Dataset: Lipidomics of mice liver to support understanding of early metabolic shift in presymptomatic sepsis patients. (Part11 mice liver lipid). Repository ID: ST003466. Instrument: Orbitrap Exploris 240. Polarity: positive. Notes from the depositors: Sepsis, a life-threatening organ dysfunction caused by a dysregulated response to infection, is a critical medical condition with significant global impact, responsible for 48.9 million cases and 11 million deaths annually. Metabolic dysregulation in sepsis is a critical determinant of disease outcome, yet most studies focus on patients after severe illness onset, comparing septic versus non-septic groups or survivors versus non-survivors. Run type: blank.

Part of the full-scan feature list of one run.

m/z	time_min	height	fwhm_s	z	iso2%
898.770	15.96	1.5e5	10	-	-
955.706	15.96	1.0e5	13	-	-
690.499	15.96	1.0e5	26	-	-
847.620	15.96	9.1e4	7	-	-
251.047	15.96	6.6e4	76	-	-
553.408	15.96	6.0e4	15	-	-
993.741	15.96	5.4e4	7	-	-
541.450	15.96	5.3e4	3	-	-
396.332	15.98	1.3e5	457	-	-
753.218	15.98	8.4e4	3	-	-
919.699	15.98	8.0e4	6	-	-
643.151	15.98	7.8e4	18	-	-
760.224	15.98	6.1e4	3	3	-
226.180	15.98	5.8e4	5	-	-
560.872	15.98	5.8e4	69	-	-
643.819	15.98	5.6e4	5	-	-
356.909	15.99	1.6e5	265	-	-
903.726	15.99	1.3e5	9	-	-
894.999	15.99	9.1e4	7	-	-
807.727	15.99	7.2e4	8	-	-
788.579	15.99	5.9e4	4	-	-
578.939	15.99	5.4e4	6	-	-
869.648	16.00	9.4e4	3	-	-
926.687	16.00	9.4e4	11	-	-
780.571	16.00	8.9e4	5	-	-
856.637	16.00	8.3e4	22	-	-
848.626	16.00	7.1e4	7	-	-
623.804	16.00	6.4e4	11	-	-
811.678	16.00	6.3e4	6	-	-
252.951	16.00	5.0e4	19	-	-
584.358	16.00	4.6e4	11	-	-
731.037	16.01	7.1e4	6	-	-
521.829	16.01	7.0e4	15	-	-
934.028	16.01	6.1e4	3	-	-
686.505	16.01	6.1e4	23	-	-
855.970	16.01	5.9e4	7	-	-
345.898	16.01	5.8e4	62	-	-
909.555	16.01	5.7e4	45	-	-
291.253	16.01	5.0e4	19	-	-
529.414	16.01	5.0e4	11	-	-
1217.389	16.02	1.4e5	3	1	-
733.547	16.02	9.2e4	35	-	-
701.409	16.02	8.4e4	20	-	-
653.408	16.02	7.6e4	14	-	-
469.393	16.02	6.6e4	13	-	-
559.424	16.02	6.5e4	16	-	-
636.980	16.02	5.9e4	13	-	-
497.424	16.02	5.3e4	19	-	-
1408.434	16.03	1.6e5	4	1	-
1392.401	16.03	6.2e4	3	1	-
638.656	16.03	6.0e4	26	-	-
441.887	16.03	5.9e4	3	-	-
904.730	16.03	5.6e4	8	-	-
777.235	16.04	8.8e4	13	-	-
1406.436	16.04	8.2e4	3	1	-
741.546	16.04	6.8e4	7	-	-
604.456	16.04	5.8e4	17	-	-
815.595	16.04	4.5e4	6	-	-
824.770	16.05	1.7e5	9	1	-
789.637	16.05	1.2e5	7	1	-
773.658	16.05	1.1e5	3	-	-
810.754	16.05	9.7e4	30	1	-
927.688	16.05	9.0e4	5	-	-
329.005	16.05	5.0e4	7	-	-
721.207	16.06	1.1e5	7	-	-
774.667	16.06	9.8e4	5	-	-
682.515	16.06	7.1e4	9	-	-
309.227	16.06	4.6e4	19	-	-
797.741	16.07	5.6e4	6	-	-
950.874	16.07	5.2e4	5	-	-
595.372	16.07	4.7e4	4	-	-
899.773	16.08	1.0e5	11	-	-
895.814	16.08	9.8e4	5	-	-
850.784	16.08	7.6e4	16	-	-
815.651	16.08	6.1e4	6	-	-
794.722	16.10	1.6e5	9	1	-
799.678	16.10	1.2e5	8	1	-
894.811	16.10	8.0e4	5	-	-
675.507	16.10	5.6e4	6	-	-
719.536	16.10	5.4e4	9	-	-
745.658	16.10	5.1e4	7	-	-
541.451	16.10	4.9e4	6	-	-
1065.303	16.11	6.8e4	3	-	-
783.575	16.11	5.7e4	7	-	-
615.456	16.11	4.8e4	3	-	-
822.750	16.11	4.7e4	7	-	-
643.819	16.11	4.6e4	7	-	-
770.564	16.11	4.6e4	4	-	-
786.578	16.12	6.5e4	6	-	-
441.887	16.12	6.1e4	8	-	-
1062.782	16.12	6.1e4	13	1	-
1013.748	16.12	5.4e4	9	-	-
953.040	16.12	5.0e4	9	-	-
299.062	16.12	4.9e4	9	-	-
673.415	16.12	4.6e4	7	-	-
820.738	16.13	1.7e5	9	-	-
659.480	16.13	5.2e4	7	-	-
848.766	16.13	4.9e4	9	-	-
825.695	16.14	1.6e5	8	1	-
928.832	16.14	9.9e4	5	-	-
1130.335	16.14	6.2e4	10	-	-
550.843	16.14	5.6e4	11	-	-
534.283	16.14	4.7e4	7	-	-
877.726	16.15	1.3e5	6	1	-
846.754	16.15	1.3e5	11	1	-
954.847	16.15	1.1e5	6	-	-
777.235	16.15	7.1e4	10	-	-
624.138	16.15	6.2e4	6	-	-
841.668	16.15	6.1e4	7	1	-
902.816	16.15	6.0e4	11	-	-
818.277	16.15	5.7e4	3	-	-
585.109	16.15	4.8e4	5	-	-
934.028	16.15	4.8e4	9	-	-
557.850	16.15	4.6e4	10	-	-
893.702	16.16	8.2e4	6	1	-
779.578	16.16	7.7e4	18	-	-
614.410	16.16	6.3e4	23	-	-
755.554	16.16	5.4e4	5	-	-
903.741	16.17	1.4e5	7	1	-
919.717	16.17	1.2e5	5	1	-
876.800	16.17	8.6e4	10	-	-
718.530	16.17	8.3e4	16	-	-
898.667	16.17	6.1e4	16	-	-
477.802	16.17	5.5e4	7	-	-
867.684	16.17	5.0e4	9	-	-
821.743	16.18	1.0e5	10	-	-
955.849	16.18	8.1e4	5	-	-
851.709	16.18	7.6e4	9	1	-
940.831	16.18	6.5e4	5	-	-
929.836	16.18	6.0e4	6	-	-
387.215	16.18	5.7e4	16	-	-
1071.792	16.18	5.7e4	6	-	-
914.347	16.18	5.7e4	16	3	-
895.334	16.18	4.7e4	9	-	-
787.678	16.19	1.8e5	9	1	21
803.652	16.19	9.7e4	11	1	-
900.798	16.19	8.5e4	6	-	-
736.753	16.19	7.2e4	7	1	-
780.571	16.19	6.0e4	8	-	-
796.581	16.19	5.0e4	5	-	-
991.735	16.19	5.0e4	7	-	-
279.159	16.19	5.0e4	18	-	-
953.376	16.19	4.9e4	3	-	-
611.185	16.19	4.6e4	8	-	-
1424.391	16.21	2.0e5	4	1	-
838.786	16.21	1.8e5	9	-	-
809.742	16.21	9.3e4	8	-	-
847.617	16.21	6.7e4	6	-	-
565.855	16.21	6.6e4	18	-	-
1481.451	16.22	7.5e4	3	1	-
499.816	16.22	4.7e4	4	-	-
673.493	16.23	5.5e4	12	-	-
776.573	16.23	5.4e4	10	-	-
403.353	16.23	5.1e4	16	-	-
1024.621	16.23	4.6e4	7	-	-
808.739	16.24	1.6e5	9	-	-
813.695	16.24	1.1e5	7	-	-
1014.252	16.24	6.5e4	9	-	-
287.200	16.24	5.8e4	22	-	-
734.529	16.24	5.3e4	9	-	-
553.408	16.25	6.8e4	18	-	-
1100.812	16.25	6.7e4	7	2	-
488.873	16.25	6.4e4	51	-	-
855.970	16.25	5.6e4	7	-	-
864.800	16.26	8.4e4	9	-	-
772.567	16.26	5.1e4	10	-	-
769.564	16.27	5.2e4	4	-	-
798.927	16.27	5.0e4	5	-	-
363.310	16.27	4.9e4	7	-	-
926.802	16.28	8.9e4	10	-	-
931.757	16.28	8.7e4	6	-	-
738.044	16.28	5.4e4	4	-	-
947.731	16.28	5.2e4	5	-	-
839.709	16.29	7.5e4	7	1	-
469.393	16.29	4.9e4	6	-	-
993.741	16.29	4.9e4	10	-	-
855.684	16.29	4.6e4	4	-	-
724.537	16.30	7.5e4	18	-	-
576.535	16.30	5.2e4	3	-	-
301.141	16.31	8.5e4	21	-	-
839.623	16.33	1.7e5	7	2	-
665.499	16.33	1.4e5	7	-	-
660.489	16.33	1.2e5	30	-	-
803.590	16.33	1.2e5	10	-	-
477.301	16.33	1.0e5	5	-	-
980.595	16.33	9.8e4	8	-	-
757.555	16.33	9.6e4	12	-	-
663.166	16.33	9.6e4	6	-	-
459.362	16.33	7.6e4	10	-	-
453.344	16.33	7.1e4	36	-	-
559.425	16.33	5.3e4	12	-	-
839.787	16.34	1.5e5	7	3	-
549.416	16.34	1.5e5	7	-	-
762.562	16.34	1.5e5	7	-	-
774.566	16.34	1.5e5	5	-	-
758.668	16.34	1.4e5	7	-	-
585.444	16.34	1.3e5	7	-	-
868.646	16.34	1.3e5	5	2	-
730.533	16.34	1.3e5	7	-	-
587.366	16.34	1.2e5	7	-	-
636.478	16.34	1.2e5	6	-	-
789.575	16.34	1.2e5	7	-	-
629.195	16.34	1.1e5	7	-	-
718.528	16.34	1.1e5	5	-	-
856.304	16.34	1.0e5	7	3	-
820.500	16.34	1.0e5	8	-	-
227.449	16.34	1.0e5	3	-	-
919.730	16.34	1.0e5	4	-	-
978.762	16.34	9.3e4	9	-	-
794.083	16.34	8.7e4	9	-	-
723.582	16.34	8.4e4	30	-	-
573.360	16.34	8.4e4	19	-	-
541.451	16.34	8.3e4	9	-	-
447.346	16.34	7.8e4	62	-	-
305.303	16.34	7.6e4	50	-	-
556.860	16.34	7.3e4	12	-	-
557.445	16.34	6.6e4	90	-	-
584.438	16.34	6.0e4	30	-	-
892.712	16.35	2.0e5	3	-	-
272.944	16.35	1.9e5	122	-	-
902.741	16.35	1.9e5	4	1	-
913.893	16.35	1.9e5	3	-	-
662.832	16.35	1.7e5	8	-	-
514.395	16.35	1.7e5	356	-	-
470.369	16.35	1.6e5	457	-	-
745.548	16.35	1.6e5	5	-	-
716.437	16.35	1.6e5	71	1	-
798.594	16.35	1.6e5	12	-	-
426.343	16.35	1.4e5	456	-	-
835.620	16.35	1.4e5	7	-	-
297.082	16.35	1.3e5	81	-	-
335.279	16.35	1.3e5	13	-	-
797.929	16.35	1.3e5	7	-	-
672.411	16.35	1.2e5	120	-	-
602.448	16.35	1.2e5	38	-	-
681.845	16.35	1.2e5	8	-	-
914.680	16.35	1.2e5	5	-	-
965.714	16.35	1.1e5	6	-	-
972.723	16.35	1.1e5	6	-	-
499.314	16.35	1.0e5	9	-	-
964.709	16.35	9.8e4	23	-	-
832.610	16.35	9.5e4	14	-	-
610.625	16.35	8.9e4	11	-	-
571.461	16.35	8.8e4	20	-	-
623.804	16.35	8.2e4	15	3	-
701.598	16.35	8.0e4	26	-	-
615.488	16.35	8.0e4	24	-	-
595.372	16.35	7.9e4	16	-	-
371.163	16.35	7.8e4	49	-	-
535.335	16.35	7.6e4	40	-	-
491.309	16.35	6.1e4	17	-	-
498.452	16.35	5.6e4	7	-	-
899.875	16.36	2.0e5	4	1	-
484.384	16.36	1.8e5	459	-	-
692.508	16.36	1.1e5	5	-	-
790.587	16.36	1.1e5	12	-	-
840.627	16.36	1.0e5	7	-	-
952.578	16.36	1.0e5	18	-	-
744.652	16.36	9.5e4	18	-	-
738.706	16.36	9.4e4	5	-	-
513.322	16.36	9.2e4	14	-	-
557.348	16.36	8.7e4	7	-	-
628.464	16.36	8.2e4	14	-	-
299.062	16.36	7.6e4	7	-	-
687.507	16.36	7.3e4	49	-	-
554.427	16.36	7.1e4	54	-	-
413.266	16.36	6.7e4	32	-	-
555.176	16.36	5.0e4	29	-	-
752.562	16.37	1.8e5	18	-	-
817.610	16.37	1.6e5	7	3	-
688.518	16.37	1.6e5	7	-	-
731.535	16.37	1.3e5	11	-	-
1007.723	16.37	1.3e5	11	-	-
646.474	16.37	1.2e5	38	-	-
985.727	16.37	1.2e5	10	-	-
382.316	16.37	1.1e5	185	-	-
492.884	16.37	1.1e5	60	-	-
543.843	16.37	1.1e5	8	-	-
321.263	16.37	1.1e5	5	-	-
851.781	16.37	1.0e5	6	-	-
849.519	16.37	9.9e4	66	-	-
463.131	16.37	9.7e4	33	-	-
927.803	16.37	9.5e4	10	-	-
1042.769	16.37	8.7e4	14	-	-
297.242	16.37	8.4e4	5	-	-
731.037	16.37	6.5e4	6	-	-
824.768	16.38	1.7e5	7	1	-
779.246	16.38	1.4e5	3	-	-
796.582	16.38	1.4e5	7	-	-
759.899	16.38	1.3e5	7	-	-
691.507	16.38	9.8e4	10	-	-
776.472	16.38	7.6e4	7	-	-
670.242	16.38	7.2e4	96	-	-
827.709	16.40	1.8e5	8	-	-
878.816	16.40	1.3e5	6	1	-
836.622	16.40	9.9e4	5	-	-
729.662	16.40	5.6e4	7	-	-
904.832	16.41	1.6e5	8	1	27
854.731	16.41	1.5e5	9	-	-
823.758	16.42	1.7e5	9	-	-
843.683	16.42	9.8e4	6	1	-
576.535	16.42	5.3e4	6	-	-
921.731	16.43	1.8e5	5	1	-
956.864	16.43	1.7e5	4	1	-
869.699	16.43	1.2e5	5	1	-
916.831	16.43	1.0e5	5	1	-
942.847	16.43	7.8e4	5	1	-
928.832	16.43	6.9e4	3	-	-
387.214	16.43	5.6e4	25	-	-
909.555	16.43	5.0e4	7	-	-
824.603	16.43	4.6e4	15	-	-
252.951	16.43	4.6e4	16	-	-
565.855	16.45	5.5e4	5	-	-
707.587	16.45	4.9e4	14	-	-
590.551	16.45	4.6e4	11	-	-
933.693	16.46	7.2e4	7	-	-
425.365	16.46	4.8e4	3	-	-
753.563	16.48	7.0e4	17	-	-
1043.771	16.48	6.8e4	17	-	-
743.546	16.49	7.8e4	6	-	-
895.334	16.49	6.5e4	13	-	-
500.321	16.49	5.3e4	13	-	-
672.526	16.49	5.2e4	7	-	-
1090.741	16.49	5.1e4	11	-	-
601.374	16.49	4.5e4	7	-	-
608.385	16.49	4.5e4	14	-	-
1072.295	16.50	6.2e4	20	-	-
764.785	16.50	5.7e4	3	-	-
437.875	16.50	4.9e4	5	-	-
831.684	16.51	1.4e5	9	1	-
702.215	16.51	6.8e4	13	-	-
298.347	16.51	5.5e4	3	-	-
892.831	16.53	8.7e4	9	1	-
786.577	16.53	6.0e4	12	-	-
857.699	16.53	5.5e4	6	-	-
477.302	16.53	4.8e4	10	-	-
841.726	16.54	9.9e4	9	1	-
837.773	16.56	1.0e5	9	-	-
862.786	16.56	1.0e5	7	1	-
560.871	16.56	6.1e4	88	-	-
1040.632	16.56	5.3e4	17	-	-
734.528	16.56	4.9e4	9	-	-
835.617	16.56	4.7e4	7	-	-
749.548	16.57	5.5e4	10	-	-
867.740	16.57	5.2e4	5	-	-
806.593	16.57	4.8e4	8	-	-
568.349	16.57	4.6e4	6	-	-
735.535	16.58	6.8e4	4	-	-
777.235	16.58	6.5e4	17	-	-
954.834	16.58	6.3e4	7	-	-
793.578	16.58	5.9e4	7	-	-
959.789	16.58	5.5e4	5	-	-
566.889	16.58	5.5e4	24	-	-
521.829	16.58	5.5e4	9	-	-
549.918	16.58	5.2e4	8	-	-
847.618	16.58	5.1e4	21	-	-
299.062	16.58	4.8e4	13	-	-
801.587	16.60	7.7e4	12	-	-
894.663	16.60	4.6e4	10	-	-
499.816	16.61	4.6e4	10	-	-
875.986	16.62	7.4e4	24	-	-
755.553	16.62	5.9e4	8	-	-
933.694	16.62	5.0e4	13	-	-
406.389	16.62	4.9e4	18	-	-
352.306	16.62	4.7e4	14	-	-
365.290	16.62	4.5e4	7	-	-
832.608	16.63	8.3e4	13	-	-
832.239	16.63	6.5e4	7	-	-
794.583	16.63	6.0e4	3	-	-
579.362	16.63	4.8e4	7	-	-
767.065	16.63	4.8e4	4	-	-
965.713	16.63	4.6e4	3	-	-
410.856	16.64	5.2e4	15	-	-
534.283	16.64	4.8e4	13	-	-
722.582	16.65	1.9e5	297	-	-
840.624	16.65	8.3e4	11	-	-
482.856	16.65	7.8e4	114	-	-
380.337	16.65	7.0e4	145	-	-
663.166	16.65	6.0e4	25	-	-
972.721	16.65	6.0e4	11	-	-
485.388	16.65	4.7e4	17	-	-
772.567	16.67	7.5e4	24	-	-
985.231	16.67	7.5e4	27	-	-
301.142	16.67	7.2e4	26	-	-
765.574	16.67	6.8e4	24	-	-
595.371	16.67	6.8e4	16	-	-
565.855	16.67	6.7e4	53	-	-
718.529	16.67	6.6e4	13	1	-
695.520	16.67	5.8e4	11	-	-
585.109	16.67	4.8e4	5	-	-
464.431	16.67	4.5e4	9	-	-
944.863	16.68	9.8e4	5	-	-
743.545	16.68	9.5e4	21	1	-
765.059	16.68	7.7e4	5	-	-
892.831	16.68	7.7e4	7	1	-
898.665	16.68	5.8e4	26	-	-
704.780	16.68	5.1e4	6	-	-
703.215	16.68	4.9e4	16	-	-
740.884	16.68	4.7e4	7	-	-
897.730	16.69	2.0e5	7	1	-
